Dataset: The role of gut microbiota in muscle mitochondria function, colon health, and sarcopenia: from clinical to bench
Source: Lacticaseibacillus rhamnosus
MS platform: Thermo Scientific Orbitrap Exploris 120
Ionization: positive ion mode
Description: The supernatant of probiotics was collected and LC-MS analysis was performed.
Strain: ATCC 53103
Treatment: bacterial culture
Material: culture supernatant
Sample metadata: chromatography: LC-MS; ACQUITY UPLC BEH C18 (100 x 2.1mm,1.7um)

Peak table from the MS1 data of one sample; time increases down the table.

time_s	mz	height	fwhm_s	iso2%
173	271.2	2.4e6	4	-
173	427.2	2.0e6	4	-
173	915.6	8.2e5	4	-
173	915.9	4.9e5	3	-
174	304.2	7.2e6	3	-
174	305.1	5.1e6	3	-
174	204.0	1.0e6	3	-
174	187.1	1.0e6	3	-
174	915.2	5.7e5	3	-
174	930.2	5.2e5	3	-
174	421.3	4.9e5	3	-
174	449.2	4.9e5	4	-
174	315.2	6.1e6	4	-
174	311.1	5.2e6	3	-
174	116.1	5.0e6	3	-
174	287.2	4.8e6	3	-
174	349.2	3.5e6	4	-
174	1100.6	2.0e6	3	24
174	233.2	1.7e6	3	-
174	1122.6	1.3e6	3	-
174	282.1	1.2e6	7	-
174	452.2	8.9e5	3	-
174	327.1	7.7e5	3	-
174	297.1	5.3e5	3	-
174	407.2	5.3e5	4	-
175	277.1	1.9e6	3	-
175	330.2	1.9e6	5	-
175	211.1	1.7e6	3	-
175	225.1	1.4e6	3	-
175	425.2	1.2e6	4	-
175	430.3	6.4e5	3	-
176	255.1	4.9e6	3	-
176	470.3	3.3e6	5	-
176	189.1	2.9e6	4	-
176	403.2	2.8e6	3	-
176	561.8	1.8e6	3	-
176	385.2	1.2e6	7	-
176	562.3	1.1e6	3	-
176	248.1	1.0e6	10	-
176	565.3	8.8e5	3	-
176	543.3	8.5e5	3	-
176	236.1	6.6e5	3	-
176	240.1	5.4e5	4	-
176	203.1	7.9e6	4	-
176	260.1	5.9e6	3	-
176	320.2	2.5e6	5	-
176	329.2	2.3e6	4	-
176	380.2	2.2e6	3	-
176	290.2	2.0e6	6	-
176	162.1	1.8e6	4	-
176	224.1	1.4e6	3	-
176	210.1	1.1e6	3	-
176	280.1	9.5e5	3	-
176	295.2	9.4e5	5	-
176	283.1	9.4e5	4	-
176	397.2	8.3e5	7	-
176	370.1	7.2e5	5	-
176	361.2	6.3e5	7	-
176	450.2	5.8e5	8	-
176	222.1	5.7e5	3	-
176	178.1	5.4e5	5	-
176	529.2	5.1e5	4	-
177	275.1	6.3e6	4	-
177	246.1	6.2e6	4	-
177	188.1	1.8e6	4	-
177	244.1	1.7e6	7	-
177	402.2	1.6e6	3	-
177	468.3	1.2e6	4	-
177	180.1	6.5e5	5	-
177	323.1	6.0e5	4	-
177	285.1	5.6e5	5	-
178	365.2	6.2e6	5	-
178	331.2	4.1e6	3	-
178	353.2	3.9e6	3	-
178	200.1	3.7e6	3	-
178	249.1	3.5e6	3	-
178	343.2	2.8e6	3	11
178	227.1	2.7e6	3	-
178	387.0	2.7e6	3	9
178	676.4	2.0e6	3	-
178	435.2	1.6e6	3	-
178	486.3	1.5e6	5	-
178	661.8	1.5e6	3	-
178	308.1	1.4e6	5	-
178	662.3	1.3e6	3	-
178	218.1	8.9e5	3	-
178	436.2	8.9e5	4	-
178	88.0	7.5e5	3	-
178	480.3	7.3e5	5	-
178	369.2	7.2e5	6	-
178	457.2	6.3e5	3	-
178	785.4	6.1e5	3	-
178	398.0	5.7e5	4	-
178	265.1	5.3e5	3	-
178	106.0	5.2e5	3	-
178	126.0	6.0e6	3	-
178	340.2	3.1e6	3	-
178	472.3	2.1e6	3	-
178	286.2	2.1e6	6	-
178	205.1	1.6e6	5	-
178	302.2	1.5e6	3	-
178	268.1	1.3e6	7	-
178	376.2	1.3e6	2	-
178	494.3	1.1e6	3	-
178	773.1	9.5e5	3	-
178	251.0	8.2e5	3	-
178	197.1	7.9e5	5	-
178	264.1	5.9e5	4	-
178	550.2	5.9e5	5	-
178	157.1	5.6e5	5	-
178	475.3	5.5e5	7	-
178	141.1	5.4e5	12	-
178	501.1	5.0e5	6	-
179	387.2	1.8e6	5	-
179	284.1	1.7e6	5	-
179	342.2	1.5e6	3	-
179	217.1	1.5e6	5	-
179	336.2	8.9e5	5	-
179	223.1	8.6e5	3	-
179	263.1	7.8e5	8	-
179	199.1	6.6e5	7	-
179	164.1	5.8e5	7	-
179	187.1	5.1e5	5	-
180	169.1	5.3e6	4	11
180	289.1	4.8e6	3	-
180	692.3	2.3e6	4	-
180	298.1	2.2e6	5	-
180	619.3	1.6e6	3	-
180	312.1	1.0e6	9	-
180	569.3	1.0e6	5	-
180	347.2	1.0e6	8	-
180	464.2	6.7e5	7	-
180	753.4	6.4e5	3	-
180	370.2	5.8e5	3	-
180	597.3	5.6e5	3	-
180	714.3	5.3e5	3	-
180	148.1	4.0e6	6	-
180	241.1	2.0e6	3	-
180	145.1	2.0e6	4	-
180	357.2	1.9e6	3	-
180	429.2	1.1e6	5	-
180	253.1	7.9e5	4	-
180	635.9	6.6e5	3	-
180	533.3	6.2e5	5	-
180	535.3	5.5e5	7	-
180	626.3	5.2e5	3	-
181	351.2	7.2e6	3	-
181	377.2	4.5e6	3	18
181	553.3	3.6e6	6	-
181	316.2	2.4e6	5	-
181	294.2	2.4e6	4	-
181	635.4	1.3e6	4	-
181	525.3	1.3e6	4	-
181	720.4	1.2e6	4	-
181	380.2	9.8e5	3	-
181	476.2	9.3e5	2	-
181	306.2	9.0e5	3	-
181	409.2	7.1e5	5	-
181	339.2	7.1e5	3	-
181	186.1	6.6e5	19	-
181	575.3	6.0e5	5	-
181	466.2	5.8e5	3	-
181	303.2	5.1e5	6	-
181	356.1	5.1e5	6	-
181	401.2	4.9e5	8	-
182	136.1	5.6e6	3	-
182	343.2	5.2e6	3	-
182	147.1	1.9e6	8	-
182	350.1	1.9e6	2	-
182	679.4	1.8e6	3	-
182	314.1	1.6e6	3	-
182	657.4	1.6e6	4	-
182	698.4	1.5e6	5	-
182	723.4	1.5e6	3	-
182	613.4	1.3e6	5	-
182	307.1	1.2e6	2	-
182	679.9	1.2e6	3	-
182	407.1	1.2e6	2	-
182	701.9	1.2e6	3	-
182	701.4	1.2e6	3	-
182	591.3	1.1e6	5	-
182	425.2	1.1e6	3	-
182	736.4	1.1e6	3	-
182	657.9	1.1e6	3	-
182	492.2	1.0e6	3	-
182	745.4	9.3e5	3	-
182	723.9	8.6e5	3	-
182	613.9	8.5e5	5	-
182	745.9	8.2e5	3	-
182	547.3	7.5e5	5	-
182	591.8	7.5e5	5	-
182	569.8	6.4e5	5	-
182	454.2	5.6e5	4	-
182	767.9	5.6e5	3	-
182	1001.5	5.3e5	3	-
182	273.1	5.3e5	5	-
182	638.3	5.1e5	4	-
182	229.2	5.7e6	3	-
182	381.2	3.8e6	2	-
182	245.1	3.2e6	3	-
